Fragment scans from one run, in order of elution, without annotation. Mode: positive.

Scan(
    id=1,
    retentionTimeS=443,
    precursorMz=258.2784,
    mz_values=[121.0729, 125.0981, 159.1448, 196.9266, 203.1078, 208.0905, 214.9214, 256.1671, 256.2538, 258.2793],
    intensity_values=[0.097, 0.109, 0.103, 0.093, 0.111, 0.101, 0.160, 0.103, 0.154, 1.000]
)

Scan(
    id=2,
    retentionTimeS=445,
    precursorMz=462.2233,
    mz_values=[155.0230, 157.0237, 283.1830, 315.1773, 339.3178, 378.2380, 414.2155, 433.2079, 460.2205, 462.2218],
    intensity_values=[0.256, 0.123, 0.109, 0.072, 0.087, 0.070, 0.155, 0.070, 1.000, 0.316]
)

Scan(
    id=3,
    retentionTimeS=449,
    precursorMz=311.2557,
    mz_values=[159.0845, 235.1271, 289.2000, 297.7012, 301.8101, 308.2617, 309.1295, 309.1756, 309.2039, 311.2542],
    intensity_values=[0.038, 0.082, 0.070, 0.048, 0.041, 0.039, 0.129, 0.045, 0.049, 1.000]
)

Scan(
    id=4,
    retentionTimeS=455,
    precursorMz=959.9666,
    mz_values=[224.1423, 313.1699, 571.1473, 697.9273, 812.8158, 891.6997, 941.4733, 957.9786, 958.0161, 959.9650],
    intensity_values=[0.100, 0.083, 0.110, 0.090, 0.085, 0.090, 0.085, 0.090, 0.147, 1.000]
)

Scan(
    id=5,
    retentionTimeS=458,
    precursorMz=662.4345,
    mz_values=[224.1645, 248.1246, 267.1184, 362.1927, 363.1968, 408.2341, 409.2350, 536.3442, 617.3999, 662.4323],
    intensity_values=[0.119, 0.132, 0.063, 0.167, 0.030, 0.077, 0.031, 0.032, 0.034, 1.000]
)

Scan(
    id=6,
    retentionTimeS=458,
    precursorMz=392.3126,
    mz_values=[122.0560, 164.1015, 221.1746, 222.1800, 236.1579, 250.1771, 276.1906, 296.1216, 374.2949, 392.3123],
    intensity_values=[0.138, 0.119, 0.364, 0.219, 0.116, 0.140, 0.131, 0.119, 0.242, 1.000]
)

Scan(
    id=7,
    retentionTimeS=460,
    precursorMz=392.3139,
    mz_values=[164.1019, 220.1664, 221.1738, 222.1787, 236.1625, 250.1761, 290.2076, 374.3018, 375.3084, 392.3133],
    intensity_values=[0.054, 0.065, 0.342, 0.101, 0.085, 0.219, 0.081, 0.188, 0.078, 1.000]
)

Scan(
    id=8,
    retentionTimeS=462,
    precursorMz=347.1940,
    mz_values=[131.0874, 195.0987, 207.1241, 258.1563, 263.1530, 303.1598, 321.1685, 340.1835, 345.2361, 347.1954],
    intensity_values=[0.117, 0.119, 0.115, 0.125, 0.111, 0.304, 0.222, 0.150, 0.121, 1.000]
)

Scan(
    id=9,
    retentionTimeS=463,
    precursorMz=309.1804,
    mz_values=[107.0482, 108.0989, 111.1181, 121.1122, 174.1352, 263.1984, 274.1822, 306.7260, 307.2630, 309.1790],
    intensity_values=[0.046, 0.042, 0.040, 0.053, 0.039, 0.040, 0.043, 0.055, 0.041, 1.000]
)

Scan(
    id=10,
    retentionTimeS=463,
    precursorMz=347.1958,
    mz_values=[185.0456, 252.1508, 303.1642, 307.9193, 309.1782, 321.1712, 322.1793, 340.1858, 341.1753, 347.1949],
    intensity_values=[0.078, 0.091, 0.143, 0.096, 0.075, 0.132, 0.115, 0.120, 0.078, 1.000]
)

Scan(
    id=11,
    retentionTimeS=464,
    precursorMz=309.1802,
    mz_values=[111.1139, 122.1153, 127.0064, 137.0581, 161.0991, 184.1235, 237.2241, 289.1961, 307.2490, 309.1777],
    intensity_values=[0.067, 0.088, 0.080, 0.076, 0.060, 0.069, 0.057, 0.063, 0.059, 1.000]
)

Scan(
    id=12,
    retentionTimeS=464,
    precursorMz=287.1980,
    mz_values=[173.1255, 233.0916, 241.0312, 251.0458, 255.1876, 283.1258, 285.0110, 285.1219, 285.3269, 287.1961],
    intensity_values=[0.154, 0.111, 0.137, 0.149, 0.120, 0.114, 0.149, 0.154, 0.129, 1.000]
)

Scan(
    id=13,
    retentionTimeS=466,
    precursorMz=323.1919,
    mz_values=[132.9924, 150.0293, 194.1101, 209.1051, 225.0802, 225.1117, 265.1066, 287.1966, 288.1975, 323.1935],
    intensity_values=[0.094, 0.092, 0.107, 0.128, 0.146, 0.092, 0.094, 0.562, 0.168, 1.000]
)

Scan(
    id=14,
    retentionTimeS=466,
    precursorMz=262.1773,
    mz_values=[121.1019, 137.1373, 145.1008, 149.0950, 153.0900, 163.1442, 205.1935, 229.1946, 247.2041, 262.1748],
    intensity_values=[0.259, 0.179, 0.259, 0.274, 0.392, 0.299, 1.000, 0.409, 0.870, 0.491]
)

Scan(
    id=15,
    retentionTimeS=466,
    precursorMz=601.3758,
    mz_values=[290.1819, 301.2027, 303.1665, 303.2224, 321.1714, 323.1945, 324.1954, 325.1975, 339.1996, 601.3706],
    intensity_values=[0.108, 0.119, 0.224, 0.093, 0.113, 1.000, 0.223, 0.146, 0.093, 0.334]
)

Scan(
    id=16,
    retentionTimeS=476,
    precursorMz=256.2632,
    mz_values=[123.9697, 142.0968, 149.1333, 187.0053, 188.1557, 201.1579, 210.1337, 213.9292, 220.1344, 256.2628],
    intensity_values=[0.031, 0.035, 0.026, 0.025, 0.026, 0.027, 0.029, 0.027, 0.032, 1.000]
)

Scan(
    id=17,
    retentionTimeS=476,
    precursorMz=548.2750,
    mz_values=[115.9577, 180.1133, 296.9472, 435.1180, 509.0073, 510.4767, 526.9926, 545.3635, 546.3738, 548.2739],
    intensity_values=[0.069, 0.069, 0.071, 0.076, 0.133, 0.078, 0.077, 0.188, 0.095, 1.000]
)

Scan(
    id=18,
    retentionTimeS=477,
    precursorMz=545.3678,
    mz_values=[148.0706, 226.9607, 271.0961, 415.2356, 480.9845, 482.4741, 498.4926, 498.9993, 516.5248, 526.5013],
    intensity_values=[0.407, 0.303, 0.331, 0.331, 0.331, 0.317, 1.000, 0.324, 0.421, 0.352]
)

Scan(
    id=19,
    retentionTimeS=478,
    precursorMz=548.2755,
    mz_values=[158.9615, 509.9918, 517.0002, 526.9943, 527.4890, 536.9929, 539.0338, 545.3575, 546.3622, 548.2731],
    intensity_values=[0.016, 0.015, 0.015, 0.034, 0.025, 0.019, 0.015, 0.042, 0.023, 1.000]
)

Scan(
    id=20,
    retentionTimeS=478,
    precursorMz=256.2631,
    mz_values=[128.0695, 131.0850, 147.0891, 172.1657, 189.1618, 203.9453, 207.1727, 224.2018, 233.1615, 256.2640],
    intensity_values=[0.059, 0.062, 0.064, 0.059, 0.062, 0.057, 0.054, 0.067, 0.064, 1.000]
)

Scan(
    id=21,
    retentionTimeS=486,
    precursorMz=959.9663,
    mz_values=[226.9451, 249.1509, 340.1979, 483.2266, 536.3247, 654.4529, 686.7929, 754.4249, 879.7989, 959.9643],
    intensity_values=[0.074, 0.056, 0.048, 0.057, 0.051, 0.057, 0.054, 0.052, 0.062, 1.000]
)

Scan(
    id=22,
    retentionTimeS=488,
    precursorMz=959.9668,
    mz_values=[226.9509, 285.0446, 301.2017, 389.2019, 595.0802, 641.1606, 751.7650, 784.7748, 799.0682, 959.9667],
    intensity_values=[0.104, 0.059, 0.094, 0.065, 0.059, 0.060, 0.062, 0.059, 0.065, 1.000]
)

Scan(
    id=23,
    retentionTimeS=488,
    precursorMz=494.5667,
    mz_values=[158.9690, 226.9487, 244.8873, 287.3139, 321.2231, 343.2148, 415.2075, 463.7690, 492.2874, 494.5636],
    intensity_values=[0.069, 0.069, 0.069, 0.069, 0.087, 0.098, 0.091, 0.078, 0.080, 1.000]
)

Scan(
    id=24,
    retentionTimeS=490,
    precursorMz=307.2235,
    mz_values=[140.0497, 163.1491, 208.9324, 231.9745, 245.1521, 259.0939, 303.1459, 305.1209, 305.1698, 307.2231],
    intensity_values=[0.061, 0.092, 0.057, 0.075, 0.071, 0.061, 0.073, 0.057, 0.105, 1.000]
)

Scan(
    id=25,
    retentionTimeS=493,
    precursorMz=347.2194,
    mz_values=[178.1030, 191.1065, 192.1104, 221.1144, 247.1321, 248.1333, 276.1389, 320.9019, 345.2325, 347.2181],
    intensity_values=[0.059, 0.058, 0.089, 0.072, 0.269, 0.075, 0.055, 0.058, 0.062, 1.000]
)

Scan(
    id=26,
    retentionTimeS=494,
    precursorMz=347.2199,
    mz_values=[151.0951, 192.1118, 224.1014, 233.1144, 247.1297, 248.1330, 276.1319, 345.2081, 345.2389, 347.2191],
    intensity_values=[0.047, 0.155, 0.049, 0.050, 0.196, 0.048, 0.059, 0.043, 0.051, 1.000]
)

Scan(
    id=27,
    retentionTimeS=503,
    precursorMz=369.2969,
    mz_values=[121.0684, 187.1143, 217.2002, 257.1433, 261.1290, 309.1286, 325.8698, 367.1951, 367.2683, 369.2976],
    intensity_values=[0.059, 0.049, 0.048, 0.049, 0.051, 0.054, 0.048, 0.058, 0.060, 1.000]
)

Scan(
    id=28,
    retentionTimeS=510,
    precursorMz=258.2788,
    mz_values=[137.0929, 153.0279, 198.1235, 198.9283, 220.1344, 224.1270, 232.9347, 256.2594, 256.3236, 258.2777],
    intensity_values=[0.091, 0.095, 0.100, 0.117, 0.095, 0.099, 0.093, 0.285, 0.104, 1.000]
)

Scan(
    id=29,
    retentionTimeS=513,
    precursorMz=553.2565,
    mz_values=[115.9629, 285.1231, 339.2515, 419.1752, 497.4795, 527.9915, 545.5203, 550.2520, 551.2565, 553.2545],
    intensity_values=[0.029, 0.032, 0.028, 0.075, 0.030, 0.032, 0.028, 0.041, 0.043, 1.000]
)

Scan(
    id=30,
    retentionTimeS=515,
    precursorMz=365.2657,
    mz_values=[149.0920, 158.9592, 226.9512, 263.1616, 264.1630, 286.3060, 329.3210, 363.2428, 363.2806, 365.2639],
    intensity_values=[0.084, 0.094, 0.089, 1.000, 0.115, 0.076, 0.085, 0.081, 0.103, 0.476]
)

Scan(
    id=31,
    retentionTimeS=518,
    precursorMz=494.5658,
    mz_values=[109.0965, 154.9743, 226.9513, 288.9212, 312.1877, 324.0939, 356.9029, 384.9337, 419.7906, 494.5643],
    intensity_values=[0.031, 0.034, 0.030, 0.091, 0.033, 0.037, 0.030, 0.031, 0.030, 1.000]
)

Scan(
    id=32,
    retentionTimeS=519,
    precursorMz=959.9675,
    mz_values=[226.9483, 336.9204, 418.8751, 622.4261, 771.1907, 790.3604, 828.2083, 906.2299, 957.9877, 959.9647],
    intensity_values=[0.058, 0.060, 0.063, 0.063, 0.066, 0.062, 0.065, 0.062, 0.111, 1.000]
)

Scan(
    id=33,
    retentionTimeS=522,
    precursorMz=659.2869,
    mz_values=[254.2663, 339.2849, 340.2900, 347.2692, 424.8809, 515.3406, 612.3819, 628.3889, 638.6447, 659.2858],
    intensity_values=[0.079, 1.000, 0.456, 0.073, 0.086, 0.078, 0.085, 0.081, 0.078, 0.742]
)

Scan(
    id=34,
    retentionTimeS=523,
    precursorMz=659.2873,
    mz_values=[339.2169, 339.2866, 340.2896, 341.2931, 342.3033, 638.6338, 639.1293, 656.5418, 657.5527, 659.2870],
    intensity_values=[0.018, 1.000, 0.411, 0.057, 0.024, 0.028, 0.026, 0.029, 0.027, 0.259]
)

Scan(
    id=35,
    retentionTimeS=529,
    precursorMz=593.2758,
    mz_values=[379.2964, 416.2302, 460.2195, 482.8243, 533.2453, 534.2741, 574.3860, 590.4028, 591.3826, 593.2743],
    intensity_values=[0.043, 0.045, 0.072, 0.046, 0.102, 0.067, 0.049, 0.047, 0.052, 1.000]
)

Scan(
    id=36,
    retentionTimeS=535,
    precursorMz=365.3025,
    mz_values=[158.9647, 206.0255, 212.1960, 213.1597, 214.1692, 226.9493, 322.2513, 362.8118, 363.2389, 365.3010],
    intensity_values=[0.094, 0.044, 0.044, 0.038, 0.041, 0.114, 0.040, 0.048, 0.062, 1.000]
)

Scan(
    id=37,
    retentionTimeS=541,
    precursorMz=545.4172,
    mz_values=[301.1983, 360.8431, 381.2875, 392.9964, 424.9816, 474.3167, 498.4969, 507.4923, 510.1219, 545.4168],
    intensity_values=[0.055, 0.053, 0.051, 0.047, 0.055, 0.048, 0.058, 0.106, 0.048, 1.000]
)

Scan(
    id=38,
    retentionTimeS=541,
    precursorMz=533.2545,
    mz_values=[191.0801, 461.2133, 504.2546, 506.2275, 515.2426, 515.3182, 516.2536, 517.2439, 530.5178, 533.2545],
    intensity_values=[0.102, 0.107, 0.129, 0.107, 0.423, 0.100, 0.245, 0.118, 0.107, 1.000]
)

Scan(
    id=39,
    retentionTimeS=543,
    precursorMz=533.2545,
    mz_values=[448.1889, 500.2190, 501.2279, 506.2620, 515.2432, 516.2458, 530.3855, 530.5298, 531.5342, 533.2532],
    intensity_values=[0.038, 0.060, 0.042, 0.043, 0.200, 0.120, 0.033, 0.044, 0.035, 1.000]
)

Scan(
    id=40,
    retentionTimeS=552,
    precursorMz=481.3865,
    mz_values=[113.0237, 225.1505, 338.2789, 351.2458, 367.2800, 379.2810, 439.1341, 441.1327, 463.3725, 481.3847],
    intensity_values=[0.149, 0.143, 0.129, 0.188, 0.139, 0.220, 0.216, 0.266, 0.303, 1.000]
)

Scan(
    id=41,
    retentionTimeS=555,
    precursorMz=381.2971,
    mz_values=[107.9685, 109.1023, 201.0423, 337.1505, 359.2116, 361.8002, 378.2663, 379.1833, 379.2653, 381.2964],
    intensity_values=[0.057, 0.275, 0.057, 0.072, 0.076, 0.087, 0.105, 0.059, 0.131, 1.000]
)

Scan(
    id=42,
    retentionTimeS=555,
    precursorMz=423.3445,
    mz_values=[158.9634, 184.8831, 193.1076, 210.1829, 216.9247, 222.1828, 295.2009, 417.2297, 418.0676, 423.3447],
    intensity_values=[0.095, 0.083, 0.085, 0.111, 0.089, 0.101, 0.099, 0.117, 0.087, 1.000]
)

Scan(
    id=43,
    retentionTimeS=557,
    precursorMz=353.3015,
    mz_values=[113.0778, 145.1164, 220.9327, 277.1790, 313.2914, 331.3029, 331.3575, 332.3045, 338.3502, 353.3013],
    intensity_values=[0.082, 0.112, 0.080, 0.101, 0.131, 0.183, 0.114, 0.249, 0.093, 1.000]
)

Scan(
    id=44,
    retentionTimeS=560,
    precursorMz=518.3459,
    mz_values=[190.0827, 206.0398, 241.9468, 270.3127, 480.3610, 498.4835, 507.4822, 510.0096, 515.3499, 516.5042],
    intensity_values=[0.754, 0.615, 0.877, 1.000, 0.738, 0.631, 0.769, 0.646, 0.769, 0.677]
)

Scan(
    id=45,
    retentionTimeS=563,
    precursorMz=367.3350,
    mz_values=[133.1002, 135.1192, 145.0991, 159.1184, 160.1228, 163.1459, 164.9489, 200.1684, 365.1953, 367.3335],
    intensity_values=[0.136, 0.102, 0.240, 0.318, 0.100, 0.153, 0.107, 0.123, 0.132, 1.000]
)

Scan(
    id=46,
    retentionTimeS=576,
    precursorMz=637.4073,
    mz_values=[44.9988, 226.9519, 277.1926, 362.9272, 430.9112, 439.2428, 440.2489, 616.0516, 634.4179, 637.4056],
    intensity_values=[0.036, 0.087, 0.034, 0.041, 0.105, 0.261, 0.134, 0.033, 0.033, 1.000]
)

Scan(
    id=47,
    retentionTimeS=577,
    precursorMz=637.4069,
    mz_values=[212.2015, 213.2013, 226.9503, 294.9358, 362.9245, 430.9118, 439.2465, 440.2449, 635.3988, 637.4054],
    intensity_values=[0.095, 0.065, 0.303, 0.093, 0.115, 0.184, 0.259, 0.055, 0.059, 1.000]
)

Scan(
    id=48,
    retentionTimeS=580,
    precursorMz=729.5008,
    mz_values=[151.0744, 173.0573, 226.9535, 320.8633, 332.2168, 360.2535, 431.1046, 455.1301, 518.3077, 729.5013],
    intensity_values=[0.099, 0.105, 0.164, 0.099, 0.103, 0.154, 0.103, 0.101, 0.103, 1.000]
)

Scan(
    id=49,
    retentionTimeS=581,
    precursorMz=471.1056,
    mz_values=[116.0533, 172.1151, 173.1176, 218.0665, 265.2426, 286.0316, 288.0324, 313.1379, 468.5369, 471.1038],
    intensity_values=[0.100, 0.314, 0.109, 0.069, 0.091, 0.118, 0.133, 0.069, 0.081, 1.000]
)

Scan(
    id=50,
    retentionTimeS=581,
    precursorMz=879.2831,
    mz_values=[128.1439, 151.8926, 172.1142, 174.1194, 286.0321, 471.1042, 472.1061, 473.1014, 474.1013, 475.0992],
    intensity_values=[0.053, 0.051, 0.241, 0.053, 0.077, 1.000, 0.217, 0.673, 0.130, 0.136]
)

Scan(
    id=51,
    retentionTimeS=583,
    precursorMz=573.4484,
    mz_values=[226.9526, 302.2215, 327.1754, 360.2458, 362.2545, 373.8966, 406.2729, 461.2263, 539.5328, 573.4442],
    intensity_values=[0.045, 0.069, 0.049, 0.048, 0.043, 0.047, 0.065, 0.045, 0.062, 1.000]
)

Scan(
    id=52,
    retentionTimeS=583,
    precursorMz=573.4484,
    mz_values=[99.0825, 161.1319, 226.9488, 338.1855, 433.6664, 442.3009, 522.2857, 539.7687, 566.3197, 573.4474],
    intensity_values=[0.026, 0.025, 0.046, 0.022, 0.022, 0.023, 0.022, 0.022, 0.022, 1.000]
)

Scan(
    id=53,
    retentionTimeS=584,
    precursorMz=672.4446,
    mz_values=[180.1053, 360.2505, 362.9271, 376.2462, 377.2489, 408.2669, 642.4229, 669.4542, 670.4633, 672.4402],
    intensity_values=[0.105, 0.102, 0.097, 1.000, 0.393, 0.151, 0.119, 0.116, 0.102, 0.464]
)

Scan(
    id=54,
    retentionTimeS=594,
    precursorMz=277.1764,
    mz_values=[140.9627, 162.9102, 197.9247, 221.1140, 236.9542, 254.0647, 262.1688, 275.1213, 275.1710, 277.1765],
    intensity_values=[0.096, 0.068, 0.073, 0.110, 0.113, 0.258, 0.071, 0.105, 0.091, 1.000]
)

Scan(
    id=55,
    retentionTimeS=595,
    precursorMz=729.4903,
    mz_values=[158.9714, 207.1123, 252.8759, 282.2387, 524.8232, 592.8146, 696.9066, 725.4966, 727.4904, 729.4915],
    intensity_values=[0.075, 0.087, 0.164, 0.075, 0.077, 0.080, 0.084, 0.087, 0.167, 1.000]
)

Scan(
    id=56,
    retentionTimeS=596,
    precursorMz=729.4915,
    mz_values=[158.9589, 226.9475, 245.2020, 592.8261, 685.4467, 686.4323, 725.4900, 726.4820, 727.4694, 729.4933],
    intensity_values=[0.080, 0.203, 0.068, 0.066, 0.069, 0.069, 0.063, 0.084, 0.126, 1.000]
)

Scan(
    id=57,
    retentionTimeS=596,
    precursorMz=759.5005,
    mz_values=[175.9626, 226.9490, 371.1616, 417.7787, 441.3012, 470.2982, 494.5612, 523.6121, 562.3246, 759.5000],
    intensity_values=[0.079, 0.184, 0.085, 0.091, 0.081, 0.087, 0.103, 0.087, 0.083, 1.000]
)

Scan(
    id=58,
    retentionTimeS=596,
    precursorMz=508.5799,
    mz_values=[177.1130, 226.9549, 254.1426, 256.2919, 306.8876, 380.2831, 466.3872, 469.7847, 506.5618, 508.5786],
    intensity_values=[0.087, 0.091, 0.082, 0.098, 0.082, 0.103, 0.085, 0.085, 0.112, 1.000]
)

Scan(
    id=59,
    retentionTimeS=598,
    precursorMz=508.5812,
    mz_values=[226.9689, 256.2639, 268.2984, 276.1002, 284.3004, 302.9798, 329.2379, 372.1554, 469.3885, 508.5788],
    intensity_values=[0.082, 0.102, 0.077, 0.077, 0.090, 0.075, 0.077, 0.075, 0.107, 1.000]
)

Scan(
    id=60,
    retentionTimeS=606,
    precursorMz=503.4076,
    mz_values=[288.9119, 320.8612, 388.8551, 400.2778, 448.2227, 456.8279, 500.5203, 501.2289, 501.3400, 503.4044],
    intensity_values=[0.069, 0.135, 0.107, 0.073, 0.081, 0.073, 0.081, 0.092, 0.110, 1.000]
)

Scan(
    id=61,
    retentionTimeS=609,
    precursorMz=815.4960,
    mz_values=[158.9676, 200.9530, 226.9530, 294.8694, 360.2489, 478.2318, 479.2344, 494.5587, 777.5382, 815.4937],
    intensity_values=[0.083, 0.106, 0.165, 0.073, 0.073, 0.301, 0.073, 0.076, 0.076, 1.000]
)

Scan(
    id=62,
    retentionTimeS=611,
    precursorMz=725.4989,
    mz_values=[252.8688, 391.2269, 422.2846, 499.3683, 587.3464, 599.5024, 686.4323, 722.4891, 723.4722, 725.4951],
    intensity_values=[0.319, 0.259, 0.227, 0.239, 0.287, 0.426, 0.279, 0.223, 0.271, 1.000]
)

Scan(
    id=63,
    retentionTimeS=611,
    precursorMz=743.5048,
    mz_values=[191.0637, 226.9580, 252.8755, 262.8721, 336.9132, 353.9688, 359.2722, 740.3745, 741.4940, 743.5038],
    intensity_values=[0.095, 0.116, 0.116, 0.109, 0.100, 0.102, 0.127, 0.127, 0.275, 1.000]
)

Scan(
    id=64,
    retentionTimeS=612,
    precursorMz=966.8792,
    mz_values=[241.9839, 252.8877, 294.9376, 404.9382, 494.5633, 495.3000, 495.5679, 496.2976, 496.5711, 882.8656],
    intensity_values=[0.034, 0.036, 0.034, 0.038, 1.000, 0.184, 0.311, 0.094, 0.065, 0.031]
)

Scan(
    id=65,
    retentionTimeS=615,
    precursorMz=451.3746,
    mz_values=[105.0702, 159.1146, 200.2023, 252.2646, 312.8282, 337.8563, 411.8120, 413.2572, 448.4672, 451.3743],
    intensity_values=[0.077, 0.055, 0.065, 0.065, 0.054, 0.062, 0.058, 0.068, 0.061, 1.000]
)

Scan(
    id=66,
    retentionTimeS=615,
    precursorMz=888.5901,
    mz_values=[226.9474, 377.2005, 378.1860, 494.5619, 495.2947, 566.8741, 632.3846, 633.3911, 635.4007, 888.5942],
    intensity_values=[0.111, 0.112, 0.107, 0.193, 0.126, 0.120, 1.000, 0.567, 0.092, 0.260]
)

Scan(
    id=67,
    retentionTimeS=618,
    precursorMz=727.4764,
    mz_values=[157.1024, 226.9427, 263.1252, 304.8637, 320.8651, 391.2049, 651.6705, 685.4389, 725.4930, 727.4733],
    intensity_values=[0.081, 0.059, 0.051, 0.042, 0.046, 0.048, 0.045, 0.105, 0.148, 1.000]
)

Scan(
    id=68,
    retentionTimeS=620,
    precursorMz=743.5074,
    mz_values=[196.9655, 394.3388, 433.2520, 440.2940, 540.7772, 555.8255, 609.8164, 631.3771, 741.4871, 743.5059],
    intensity_values=[0.022, 0.027, 0.022, 0.024, 0.024, 0.022, 0.027, 0.040, 0.088, 1.000]
)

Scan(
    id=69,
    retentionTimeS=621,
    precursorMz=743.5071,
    mz_values=[294.9343, 330.1379, 430.9143, 437.7712, 472.9016, 631.3771, 632.3721, 725.4903, 741.4864, 743.5063],
    intensity_values=[0.010, 0.009, 0.009, 0.011, 0.013, 0.017, 0.009, 0.009, 0.064, 1.000]
)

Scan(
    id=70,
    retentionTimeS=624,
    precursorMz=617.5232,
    mz_values=[320.2193, 406.3302, 407.3344, 561.2878, 562.2775, 584.4100, 584.8560, 614.8768, 615.4967, 617.5209],
    intensity_values=[0.057, 0.292, 0.113, 0.096, 0.074, 0.059, 0.056, 0.059, 0.081, 1.000]
)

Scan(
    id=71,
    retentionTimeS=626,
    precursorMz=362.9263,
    mz_values=[90.9781, 158.9628, 177.0416, 213.0203, 226.9503, 292.9211, 324.1013, 360.2473, 360.3196, 361.2490],
    intensity_values=[0.071, 1.000, 0.076, 0.090, 0.723, 0.076, 0.085, 0.149, 0.305, 0.135]
)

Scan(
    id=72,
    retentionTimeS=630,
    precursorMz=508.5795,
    mz_values=[46.0732, 175.0767, 226.9510, 284.2924, 294.9342, 306.8913, 441.2970, 492.5403, 505.8184, 508.5794],
    intensity_values=[0.016, 0.016, 0.044, 0.021, 0.016, 0.017, 0.016, 0.019, 0.015, 1.000]
)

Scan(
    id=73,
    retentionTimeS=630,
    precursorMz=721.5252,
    mz_values=[133.1003, 226.9556, 599.5187, 685.4983, 686.5013, 703.5103, 704.5074, 705.5184, 717.4568, 719.4593],
    intensity_values=[0.208, 0.172, 0.162, 0.204, 0.215, 1.000, 0.660, 0.138, 0.143, 0.132]
)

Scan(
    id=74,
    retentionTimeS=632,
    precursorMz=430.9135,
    mz_values=[120.1112, 158.9661, 186.1384, 197.1361, 226.9509, 227.9576, 244.9623, 320.8682, 337.2904, 429.3699],
    intensity_values=[0.071, 0.123, 0.066, 0.069, 1.000, 0.120, 0.075, 0.074, 0.091, 0.444]
)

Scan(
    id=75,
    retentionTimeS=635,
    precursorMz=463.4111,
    mz_values=[158.9741, 215.0674, 226.9532, 280.8799, 328.1521, 383.2178, 421.3543, 445.4000, 461.4919, 463.4084],
    intensity_values=[0.376, 0.218, 0.540, 0.321, 0.267, 0.212, 0.230, 0.260, 0.406, 1.000]
)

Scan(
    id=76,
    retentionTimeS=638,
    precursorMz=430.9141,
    mz_values=[158.1020, 158.9658, 226.9503, 227.9536, 294.9374, 362.9252, 393.3438, 411.3599, 419.4648, 428.4106],
    intensity_values=[0.067, 0.226, 1.000, 0.114, 0.108, 0.086, 0.067, 0.080, 0.071, 0.074]
)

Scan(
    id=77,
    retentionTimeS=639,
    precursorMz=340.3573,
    mz_values=[185.8913, 204.9528, 240.1268, 242.2906, 269.8493, 296.2997, 321.3196, 338.1747, 338.3379, 340.3561],
    intensity_values=[0.034, 0.034, 0.049, 0.037, 0.037, 0.050, 0.049, 0.038, 0.090, 1.000]
)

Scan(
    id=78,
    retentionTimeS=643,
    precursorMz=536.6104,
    mz_values=[226.9528, 263.1271, 271.3226, 281.2903, 354.3884, 469.3666, 473.0909, 493.5545, 495.3513, 536.6113],
    intensity_values=[0.149, 0.087, 0.109, 0.101, 0.093, 0.099, 0.087, 0.107, 0.087, 1.000]
)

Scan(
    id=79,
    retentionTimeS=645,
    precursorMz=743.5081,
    mz_values=[226.9492, 227.9575, 235.1319, 430.9115, 498.9057, 502.4774, 630.8311, 687.5027, 741.4905, 743.5042],
    intensity_values=[0.128, 0.101, 0.093, 0.192, 0.097, 0.114, 0.130, 0.097, 0.539, 1.000]
)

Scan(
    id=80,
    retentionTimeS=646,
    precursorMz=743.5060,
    mz_values=[117.0940, 356.2943, 472.9134, 534.4139, 540.8859, 588.6213, 740.4861, 740.9775, 741.4866, 743.5023],
    intensity_values=[0.076, 0.075, 0.086, 0.089, 0.081, 0.082, 0.089, 0.082, 0.399, 1.000]
)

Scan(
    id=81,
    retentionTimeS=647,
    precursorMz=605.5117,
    mz_values=[185.8913, 200.8731, 226.9550, 249.1510, 305.0238, 576.3913, 583.6340, 603.3140, 603.4059, 605.5084],
    intensity_values=[0.048, 0.047, 0.042, 0.050, 0.042, 0.047, 0.045, 0.066, 0.103, 1.000]
)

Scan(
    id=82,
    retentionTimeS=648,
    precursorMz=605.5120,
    mz_values=[226.9499, 242.9275, 332.9064, 352.7975, 363.9423, 443.1804, 468.9740, 472.9037, 603.4047, 605.5108],
    intensity_values=[0.007, 0.009, 0.008, 0.008, 0.006, 0.007, 0.006, 0.007, 0.016, 1.000]
)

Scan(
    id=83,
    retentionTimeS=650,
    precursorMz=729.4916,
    mz_values=[226.9515, 252.8752, 430.9114, 456.8346, 524.8278, 592.8132, 727.4561, 727.4929, 727.5791, 729.4891],
    intensity_values=[0.029, 0.032, 0.027, 0.032, 0.036, 0.046, 0.028, 0.045, 0.028, 1.000]
)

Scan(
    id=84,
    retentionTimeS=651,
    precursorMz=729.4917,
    mz_values=[226.9538, 430.9153, 456.8368, 592.8095, 631.3814, 685.4338, 685.5262, 686.4421, 687.4266, 729.4908],
    intensity_values=[0.023, 0.010, 0.013, 0.016, 0.017, 0.011, 0.010, 0.011, 0.011, 1.000]
)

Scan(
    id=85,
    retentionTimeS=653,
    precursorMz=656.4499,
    mz_values=[140.1074, 158.1140, 226.9492, 319.1896, 338.2634, 360.2515, 361.2542, 378.2626, 456.8425, 656.4472],
    intensity_values=[0.189, 0.181, 0.150, 0.142, 0.168, 1.000, 0.190, 0.206, 0.114, 0.827]
)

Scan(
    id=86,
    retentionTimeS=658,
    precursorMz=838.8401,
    mz_values=[158.9626, 226.9507, 362.9262, 430.9130, 498.9033, 566.8905, 634.8726, 702.8640, 836.0284, 838.8502],
    intensity_values=[0.157, 1.000, 0.195, 0.207, 0.143, 0.290, 0.143, 0.195, 0.126, 0.119]
)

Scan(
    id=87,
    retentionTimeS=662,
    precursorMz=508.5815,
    mz_values=[226.2600, 226.9522, 284.2859, 302.1768, 306.8905, 430.9091, 441.2962, 451.7780, 478.2610, 508.5810],
    intensity_values=[0.011, 0.026, 0.013, 0.011, 0.015, 0.014, 0.045, 0.014, 0.011, 1.000]
)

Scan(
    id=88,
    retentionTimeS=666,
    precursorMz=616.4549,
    mz_values=[158.1210, 180.1006, 226.9522, 279.1918, 360.1891, 360.2504, 361.2547, 362.9268, 378.2628, 616.4555],
    intensity_values=[0.075, 0.100, 0.085, 0.250, 0.053, 1.000, 0.266, 0.071, 0.068, 0.691]
)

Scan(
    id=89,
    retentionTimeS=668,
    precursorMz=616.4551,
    mz_values=[158.1161, 158.9612, 180.0974, 279.1904, 338.2736, 360.2506, 361.2558, 362.2506, 418.2916, 616.4535],
    intensity_values=[0.104, 0.106, 0.079, 0.172, 0.084, 0.921, 0.457, 0.086, 0.084, 1.000]
)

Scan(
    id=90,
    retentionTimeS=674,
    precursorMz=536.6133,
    mz_values=[158.9665, 206.9465, 233.0734, 364.7935, 438.5054, 492.5511, 533.3179, 533.8315, 534.5900, 536.6097],
    intensity_values=[0.085, 0.088, 0.079, 0.083, 0.132, 0.106, 0.086, 0.086, 0.187, 1.000]
)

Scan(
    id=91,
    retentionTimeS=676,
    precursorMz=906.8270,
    mz_values=[158.9607, 226.9510, 294.9378, 362.9268, 430.9081, 498.9100, 566.8912, 634.8735, 702.8730, 770.8448],
    intensity_values=[0.145, 1.000, 0.181, 0.434, 0.225, 0.199, 0.199, 0.243, 0.141, 0.291]
)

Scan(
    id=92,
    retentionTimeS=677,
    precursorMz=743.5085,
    mz_values=[226.9508, 631.3781, 632.3860, 743.5074],
    intensity_values=[0.005, 0.014, 0.005, 1.000]
)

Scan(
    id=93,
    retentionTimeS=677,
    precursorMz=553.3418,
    mz_values=[441.2156, 442.2238, 496.9161, 497.2767, 498.2807, 499.2809, 511.0125, 516.2946, 550.6355, 551.6318],
    intensity_values=[0.177, 0.055, 0.031, 1.000, 0.331, 0.086, 0.033, 0.055, 0.040, 0.037]
)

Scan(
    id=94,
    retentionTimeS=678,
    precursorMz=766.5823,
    mz_values=[158.9640, 226.9510, 430.9128, 498.9014, 566.8871, 632.5169, 634.8693, 686.4889, 703.5138, 721.5175],
    intensity_values=[0.200, 1.000, 0.310, 0.356, 0.233, 0.129, 0.127, 0.110, 0.229, 0.235]
)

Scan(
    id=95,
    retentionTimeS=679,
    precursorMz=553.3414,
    mz_values=[158.9640, 441.2201, 442.2148, 464.5122, 497.2782, 497.3452, 498.2817, 499.2879, 539.4962, 550.6326],
    intensity_values=[0.096, 0.102, 0.125, 0.089, 1.000, 0.096, 0.377, 0.119, 0.089, 0.111]
)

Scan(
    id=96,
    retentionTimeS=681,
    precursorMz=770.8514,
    mz_values=[158.9635, 226.9516, 227.9587, 362.9269, 430.9147, 491.2603, 498.9023, 513.2264, 634.8782, 702.8549],
    intensity_values=[0.331, 1.000, 0.125, 0.185, 0.365, 0.128, 0.407, 0.137, 0.263, 0.249]
)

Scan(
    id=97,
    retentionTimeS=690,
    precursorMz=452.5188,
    mz_values=[204.1302, 210.9975, 318.8698, 336.9133, 369.2931, 371.1542, 374.4553, 404.3780, 450.2352, 452.5167],
    intensity_values=[0.060, 0.070, 0.059, 0.056, 0.059, 0.056, 0.065, 0.056, 0.073, 1.000]
)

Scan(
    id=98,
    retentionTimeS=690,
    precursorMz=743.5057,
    mz_values=[158.9635, 200.9487, 347.2386, 362.9237, 397.1662, 533.3976, 631.3896, 713.9342, 741.4907, 743.5062],
    intensity_values=[0.059, 0.063, 0.057, 0.075, 0.057, 0.078, 0.103, 0.059, 0.655, 1.000]
)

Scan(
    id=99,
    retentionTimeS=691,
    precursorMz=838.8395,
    mz_values=[158.9625, 226.9502, 227.9465, 362.9258, 430.9105, 498.8944, 566.8912, 634.8741, 702.8586, 770.8458],
    intensity_values=[0.135, 1.000, 0.109, 0.275, 0.173, 0.134, 0.272, 0.193, 0.224, 0.162]
)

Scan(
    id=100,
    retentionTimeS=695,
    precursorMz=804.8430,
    mz_values=[145.1045, 226.9508, 227.9471, 362.9222, 392.9372, 420.8967, 430.9094, 498.9015, 566.8859, 712.1110],
    intensity_values=[0.088, 1.000, 0.128, 0.179, 0.090, 0.088, 0.165, 0.155, 0.097, 0.093]
)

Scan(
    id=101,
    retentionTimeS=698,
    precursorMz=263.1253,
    mz_values=[172.1317, 178.0943, 190.9749, 205.0980, 217.0419, 239.8553, 242.8736, 243.8854, 261.1286, 263.1239],
    intensity_values=[0.102, 0.112, 0.085, 0.077, 0.100, 0.089, 0.092, 0.077, 0.408, 1.000]
)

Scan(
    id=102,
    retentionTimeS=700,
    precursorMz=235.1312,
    mz_values=[135.0569, 151.8632, 196.0059, 220.9119, 233.1490, 235.1299],
    intensity_values=[0.107, 0.065, 0.064, 0.065, 0.071, 1.000]
)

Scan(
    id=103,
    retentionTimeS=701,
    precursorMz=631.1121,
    mz_values=[149.1261, 158.9630, 226.9519, 301.2190, 362.9258, 376.2519, 430.9138, 498.9027, 566.8715, 631.1158],
    intensity_values=[0.111, 0.397, 1.000, 0.109, 0.493, 0.236, 0.614, 0.345, 0.116, 0.321]
)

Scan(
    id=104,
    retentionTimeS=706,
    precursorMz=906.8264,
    mz_values=[158.9620, 226.9515, 362.9258, 371.3077, 430.9128, 498.9057, 634.8783, 702.8602, 770.8518, 903.5535],
    intensity_values=[0.149, 1.000, 0.271, 0.101, 0.203, 0.169, 0.226, 0.239, 0.158, 0.160]
)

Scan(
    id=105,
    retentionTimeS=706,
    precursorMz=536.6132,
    mz_values=[158.9659, 228.9534, 262.8787, 268.9902, 282.3161, 533.5731, 533.8571, 534.5538, 534.5885, 536.6096],
    intensity_values=[0.141, 0.102, 0.152, 0.104, 0.109, 0.247, 0.104, 0.118, 0.136, 1.000]
)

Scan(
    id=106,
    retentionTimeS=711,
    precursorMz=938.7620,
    mz_values=[158.9628, 226.9493, 243.9433, 294.9397, 362.9257, 430.9109, 498.9254, 523.6060, 576.8694, 702.8807],
    intensity_values=[0.167, 1.000, 0.102, 0.127, 0.236, 0.260, 0.157, 0.095, 0.097, 0.093]
)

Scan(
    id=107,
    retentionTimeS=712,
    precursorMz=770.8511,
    mz_values=[158.9633, 226.9512, 294.9364, 349.2219, 362.9278, 430.9125, 498.8986, 566.8858, 634.8799, 702.8613],
    intensity_values=[0.383, 1.000, 0.077, 0.073, 0.165, 0.239, 0.294, 0.230, 0.205, 0.083]
)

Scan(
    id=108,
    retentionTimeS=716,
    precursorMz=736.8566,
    mz_values=[158.9627, 226.9517, 227.9616, 362.9279, 430.9149, 431.9165, 498.9051, 566.8870, 567.8895, 615.8691],
    intensity_values=[0.199, 1.000, 0.116, 0.251, 0.424, 0.168, 0.181, 0.120, 0.148, 0.116]
)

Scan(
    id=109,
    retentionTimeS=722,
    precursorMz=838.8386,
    mz_values=[226.9513, 252.8815, 362.9235, 430.9167, 498.9036, 566.8916, 634.8745, 702.8629, 704.8928, 770.5224],
    intensity_values=[1.000, 0.074, 0.140, 0.112, 0.086, 0.485, 0.170, 0.399, 0.104, 0.078]
)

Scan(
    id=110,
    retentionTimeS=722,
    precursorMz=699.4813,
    mz_values=[158.9623, 226.9512, 227.9574, 362.9253, 430.9124, 498.9008, 566.8904, 681.4545, 697.6580, 699.4836],
    intensity_values=[0.229, 1.000, 0.116, 0.249, 0.745, 0.250, 0.179, 0.100, 0.097, 0.149]
)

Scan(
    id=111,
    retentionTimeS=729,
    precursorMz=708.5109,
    mz_values=[158.9615, 226.9513, 439.2028, 495.2635, 496.2634, 551.3287, 552.3276, 663.4540, 664.4514, 708.5103],
    intensity_values=[0.132, 0.357, 0.249, 1.000, 0.372, 0.585, 0.283, 0.687, 0.364, 0.757]
)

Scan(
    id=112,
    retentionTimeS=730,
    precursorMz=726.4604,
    mz_values=[685.4355, 686.4379, 687.4384, 688.4423],
    intensity_values=[1.000, 0.432, 0.103, 0.016]
)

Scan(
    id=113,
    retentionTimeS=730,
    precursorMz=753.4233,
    mz_values=[158.9644, 179.0705, 226.9497, 430.9044, 515.9736, 685.4329, 686.4329, 687.4517, 750.5000, 753.4214],
    intensity_values=[0.061, 0.078, 0.129, 0.067, 0.061, 1.000, 0.465, 0.214, 0.070, 0.160]
)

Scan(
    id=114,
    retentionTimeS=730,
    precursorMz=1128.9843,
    mz_values=[226.9539, 362.9254, 430.9085, 466.5351, 467.5377, 468.5477, 498.8997, 694.9227, 770.8702, 1128.9836],
    intensity_values=[0.126, 0.052, 0.096, 1.000, 0.343, 0.080, 0.079, 0.047, 0.077, 0.073]
)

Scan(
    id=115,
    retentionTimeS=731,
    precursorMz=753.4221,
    mz_values=[200.9719, 226.9506, 447.9037, 456.8432, 685.4352, 685.5330, 686.4351, 687.3622, 687.4363, 753.4260],
    intensity_values=[0.068, 0.188, 0.087, 0.056, 1.000, 0.056, 0.556, 0.056, 0.140, 0.115]
)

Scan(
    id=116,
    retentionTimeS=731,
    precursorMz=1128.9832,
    mz_values=[226.9501, 362.9221, 464.8415, 466.2587, 466.5345, 467.5371, 468.5368, 498.7993, 685.4369, 1128.9768],
    intensity_values=[0.073, 0.116, 0.046, 0.046, 1.000, 0.298, 0.089, 0.048, 0.061, 0.100]
)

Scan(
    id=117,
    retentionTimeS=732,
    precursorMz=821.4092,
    mz_values=[161.1040, 162.1163, 226.9472, 362.9287, 430.9217, 685.4351, 686.4349, 686.5146, 703.4383, 821.4012],
    intensity_values=[0.184, 0.096, 0.175, 0.103, 0.109, 1.000, 0.420, 0.145, 0.121, 0.100]
)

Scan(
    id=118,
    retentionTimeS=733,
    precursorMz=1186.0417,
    mz_values=[226.9514, 362.9215, 520.5574, 522.5947, 523.4679, 523.5957, 524.4681, 524.6040, 770.8376, 1186.0457],
    intensity_values=[0.147, 0.083, 0.097, 1.000, 0.156, 0.408, 0.137, 0.215, 0.081, 0.076]
)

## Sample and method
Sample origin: Cyanobacteria
Mass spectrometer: maXis
Study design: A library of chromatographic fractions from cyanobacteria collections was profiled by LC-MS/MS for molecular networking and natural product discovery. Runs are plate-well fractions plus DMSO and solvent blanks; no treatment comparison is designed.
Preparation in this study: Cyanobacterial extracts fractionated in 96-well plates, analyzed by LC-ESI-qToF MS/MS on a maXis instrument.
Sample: method: LC-ESI-qToF MS/MS, maXis
Title: Cyanobacteria
MassIVE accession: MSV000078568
